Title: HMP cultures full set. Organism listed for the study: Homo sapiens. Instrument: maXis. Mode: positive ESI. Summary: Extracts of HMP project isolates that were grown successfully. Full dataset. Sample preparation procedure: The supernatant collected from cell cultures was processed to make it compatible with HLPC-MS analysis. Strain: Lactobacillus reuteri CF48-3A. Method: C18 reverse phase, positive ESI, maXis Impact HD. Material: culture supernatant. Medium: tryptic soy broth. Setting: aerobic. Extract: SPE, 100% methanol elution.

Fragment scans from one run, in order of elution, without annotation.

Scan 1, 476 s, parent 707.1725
above 50% of base peak: 707.1724 | 4-15%: 355.0676, 223.0592, 371.1019, 373.0997 | below 4%: 299.0657, 167.0507, 356.0704, 224.0660, 285.0087, 446.1439, 374.0992, 431.0927, 373.1336, 361.0349, 448.1070, 225.0387, 432.0906, 357.0848, 447.1227, 246.1323, 333.1903, 375.0854, 80.9394, 301.0600, 174.0352, 463.3283, 580.5332, 298.9901, 190.9922, 226.0567, 183.9346, 211.1464, 457.2491, 90.9637, 227.0303

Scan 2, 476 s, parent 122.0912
above 50% of base peak: 105.0639 | 15-50%: 122.0930 | 4-15%: 106.0678, 79.0448, 103.0532, 80.0511

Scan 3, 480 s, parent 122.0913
above 50% of base peak: 105.0647 | 15-50%: 122.0915 | 4-15%: 106.0602, 93.0593, 94.0664

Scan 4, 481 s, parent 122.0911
above 50% of base peak: 105.0641 | 15-50%: 122.0915 | 4-15%: 106.0657

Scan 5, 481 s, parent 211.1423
above 50% of base peak: 211.1454 | 4-15%: 86.0902, 183.1361, 98.0533, 111.1118, 94.0579, 183.1627, 169.0767, 128.1107, 164.1005 | below 4%: 199.9614, 151.9441

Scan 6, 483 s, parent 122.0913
above 50% of base peak: 105.0645 | 15-50%: 122.0918 | 4-15%: 106.0672, 79.0435, 80.0465

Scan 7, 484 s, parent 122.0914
above 50% of base peak: 105.0637 | 15-50%: 122.0919 | 4-15%: 103.0470, 94.0618 | below 4%: 106.0816

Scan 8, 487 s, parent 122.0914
above 50% of base peak: 105.0636 | 4-15%: 79.0461, 122.0924 | below 4%: 106.0678, 83.0523

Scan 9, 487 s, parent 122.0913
above 50% of base peak: 105.0639 | 15-50%: 122.0924 | 4-15%: 106.0666, 103.0509, 79.0499, 81.0247

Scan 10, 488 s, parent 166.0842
above 50% of base peak: 120.0760 | 15-50%: 166.0831, 121.0804 | 4-15%: 131.0440, 147.0872, 106.9372 | below 4%: 149.0472, 94.0676, 125.0615

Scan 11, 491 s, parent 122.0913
above 50% of base peak: 105.0630 | 15-50%: 122.0916 | 4-15%: 79.0492 | below 4%: 107.1231

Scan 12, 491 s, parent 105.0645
above 50% of base peak: 105.0633 | 4-15%: 79.0468, 103.0483

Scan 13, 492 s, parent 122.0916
above 50% of base peak: 105.0637 | 15-50%: 122.0900, 103.0497 | 4-15%: 103.0255, 106.0686, 84.0384

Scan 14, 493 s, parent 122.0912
above 50% of base peak: 105.0636 | 15-50%: 122.0918 | 4-15%: 106.0676, 79.0459

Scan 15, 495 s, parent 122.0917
above 50% of base peak: 105.0635 | 15-50%: 122.0897 | 4-15%: 79.0469, 103.0481

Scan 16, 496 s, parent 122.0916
above 50% of base peak: 105.0629 | 4-15%: 122.0936, 95.0424, 106.0688, 102.9558

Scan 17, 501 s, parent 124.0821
above 50% of base peak: 124.0821 | 4-15%: 106.0649, 83.0518

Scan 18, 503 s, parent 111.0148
above 50% of base peak: 106.0092, 97.0018 | 15-50%: 87.9975, 107.0055, 101.0052, 100.0044, 87.9786 | 4-15%: 93.0271, 84.9881, 87.9009, 102.9493

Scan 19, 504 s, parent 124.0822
above 50% of base peak: 124.0819 | 15-50%: 106.0667

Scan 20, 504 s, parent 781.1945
above 50% of base peak: 781.1934 | 4-15%: 299.0638, 372.1004, 225.0399, 300.0516, 356.0710, 285.0034, 371.1021, 373.0956, 355.0695 | below 4%: 297.0890, 445.1053, 167.0583, 301.0645, 446.1220, 447.1167, 593.5532, 374.1044, 287.0077, 341.0210, 505.1096, 187.2268, 223.0598, 281.0478, 357.0663, 298.0821, 227.0394, 265.0238, 371.1483, 430.1004, 219.1081, 91.0490, 181.9538, 361.0262, 372.3294, 149.0387

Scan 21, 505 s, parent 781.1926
above 50% of base peak: 781.1915 | 4-15%: 355.0679, 373.1037, 371.1062, 356.0737, 357.0756, 446.1208, 372.1094, 225.0433, 358.0751, 297.0839, 447.1129 | below 4%: 359.0267, 374.1022, 431.0883, 223.0631, 298.0897, 431.1090, 299.0683, 283.0376, 445.1272, 285.0100, 266.9984, 300.0585, 227.0380, 226.0431, 301.0594, 268.0056, 239.0938, 375.1012, 429.1111, 504.1092, 300.0854, 505.1142, 361.0303, 442.8366

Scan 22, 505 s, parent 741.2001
above 50% of base peak: 299.0609, 167.0538, 359.0318 | 15-50%: 503.1151, 239.0955, 355.0716, 225.0459, 415.0378, 149.0410, 429.0929, 300.0628, 267.0026, 344.9762, 301.0607, 430.0816, 281.0513 | 4-15%: 361.0264, 150.0414, 360.0284, 91.0490, 400.9857, 417.0361, 287.0119, 615.5399, 285.0158, 431.0832, 324.9878, 226.0468, 342.9983, 302.0643, 326.9637, 283.0318, 300.0297, 233.1917, 240.0965, 295.1041

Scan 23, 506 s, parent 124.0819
above 50% of base peak: 124.0812 | 15-50%: 83.0535 | 4-15%: 106.0697, 107.0702

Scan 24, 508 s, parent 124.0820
above 50% of base peak: 124.0815 | 4-15%: 106.0672, 84.0364, 81.0254, 115.9601

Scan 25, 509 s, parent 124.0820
above 50% of base peak: 124.0811 | 4-15%: 106.0688, 79.0449, 83.0510, 107.0724 | below 4%: 84.0378, 107.0272

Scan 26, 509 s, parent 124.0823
above 50% of base peak: 124.0827 | 4-15%: 106.0663, 79.0483

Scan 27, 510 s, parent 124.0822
above 50% of base peak: 124.0820 | 4-15%: 106.0820, 106.0644, 92.0571

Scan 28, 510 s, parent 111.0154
above 50% of base peak: 97.0032, 87.9980 | 15-50%: 106.0058, 88.9953, 107.0037 | 4-15%: 97.9982, 84.9394

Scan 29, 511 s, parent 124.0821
above 50% of base peak: 124.0823 | 4-15%: 106.0670

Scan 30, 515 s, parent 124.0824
above 50% of base peak: 124.0819 | 4-15%: 106.0687, 83.0514, 107.0718 | below 4%: 116.9688

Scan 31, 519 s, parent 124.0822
above 50% of base peak: 124.0816 | 4-15%: 108.0443 | below 4%: 106.0685, 82.0237, 100.9442, 84.0572

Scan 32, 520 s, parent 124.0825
above 50% of base peak: 124.0829 | 4-15%: 83.0491, 82.0455, 106.0657, 105.0635, 84.0544

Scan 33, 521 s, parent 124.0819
above 50% of base peak: 124.0816 | 4-15%: 83.0550

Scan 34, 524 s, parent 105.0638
above 50% of base peak: 105.0637 | 4-15%: 79.0475 | below 4%: 103.0468

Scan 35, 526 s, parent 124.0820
above 50% of base peak: 124.0811 | 15-50%: 106.0669 | 4-15%: 105.0720 | below 4%: 83.0523

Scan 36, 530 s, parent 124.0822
above 50% of base peak: 124.0824 | 15-50%: 106.0672 | 4-15%: 83.0507

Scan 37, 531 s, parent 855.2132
above 50% of base peak: 855.2082 | 15-50%: 371.1023, 299.0607, 356.0706, 355.0703, 372.1040 | 4-15%: 373.0994, 223.0621, 225.0449, 300.0650, 447.1212, 357.0670, 445.1227, 285.0108, 224.0594, 297.0852, 227.0460, 431.0929, 446.1359, 167.0550, 287.0069, 433.0842, 298.0765, 374.1020, 283.0300, 301.0668, 208.0311, 360.0280, 358.0619 | below 4%: 359.0297, 429.0910, 520.1513, 239.0885, 190.9045, 268.9875, 361.0138

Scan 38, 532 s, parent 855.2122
above 50% of base peak: 855.2148 | 15-50%: 225.0419, 355.0725, 356.0787, 371.1070, 373.0992, 429.0921, 372.0842, 299.0613, 300.0782, 286.0106 | 4-15%: 372.1053, 223.0681, 446.1330, 359.0284, 503.1098, 447.1174, 301.0611, 448.1234, 283.0462, 360.0392, 430.1067, 75.0374, 167.0560, 209.0330, 281.0541, 361.0075, 268.0086, 365.9067, 207.0394, 266.9844, 423.2401, 180.1174, 572.0300, 285.0163, 546.6553

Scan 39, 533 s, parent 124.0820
above 50% of base peak: 124.0808 | 4-15%: 107.0707, 106.0678

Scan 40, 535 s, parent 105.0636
above 50% of base peak: 105.0641 | 4-15%: 79.0466, 77.0309, 81.0244, 95.0426
